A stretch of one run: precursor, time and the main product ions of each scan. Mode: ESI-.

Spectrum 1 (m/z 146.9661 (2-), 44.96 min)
m/z 61.988:100.

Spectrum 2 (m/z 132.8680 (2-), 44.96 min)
m/z 115.004:1, 132.868:100.

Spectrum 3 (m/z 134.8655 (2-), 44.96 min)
m/z 134.866:100, 134.895:1, 135.031:1, 135.045:3, 135.050:1.

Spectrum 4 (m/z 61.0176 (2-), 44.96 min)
m/z 61.018:100, 61.988:1.

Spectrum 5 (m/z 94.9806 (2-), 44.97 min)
m/z 76.970:100, 94.981:52.

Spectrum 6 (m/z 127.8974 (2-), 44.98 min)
m/z 52.134:2, 58.029:2, 78.401:2, 86.025:3, 90.736:2, 91.633:2, 100.041:2, 109.680:2, 114.115:2, 127.897:100.

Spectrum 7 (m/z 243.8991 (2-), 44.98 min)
m/z 61.988:100, 95.533:3, 102.115:3, 116.327:3, 138.657:3, 171.112:3, 183.108:3, 197.907:49, 212.622:3, 234.003:3.

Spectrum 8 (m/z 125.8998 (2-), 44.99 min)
m/z 125.900:100, 125.929:6, 126.056:1.

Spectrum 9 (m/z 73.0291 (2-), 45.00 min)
m/z 51.531:1, 54.086:1, 54.422:1, 58.478:1, 61.798:1, 64.949:1, 66.392:1, 73.029:100, 74.947:1, 85.954:1.

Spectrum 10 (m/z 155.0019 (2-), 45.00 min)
m/z 59.013:100, 66.574:19, 87.492:18, 92.660:20, 96.024:17, 108.688:17, 113.061:32, 139.892:37, 141.859:17, 150.585:19.

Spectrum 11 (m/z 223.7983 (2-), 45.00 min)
m/z 58.029:3, 91.633:3, 123.902:100, 125.900:82, 126.056:9, 223.799:25.

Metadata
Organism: Mus musculus
Acquired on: Thermo Exactive Plus Orbitrap
Study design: Mouse bone marrow-derived macrophages were stimulated with LPS, cystine starvation, or both to study a lytic cell death driven by innate immune signaling and metabolic disruption. Polar metabolites were profiled by untargeted HILIC LC-MS in positive and negative modes.
Time: 9 h
Treatment: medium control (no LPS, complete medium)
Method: HILIC, negative mode
Genotype: wild type
Material: bone marrow-derived macrophages
Title: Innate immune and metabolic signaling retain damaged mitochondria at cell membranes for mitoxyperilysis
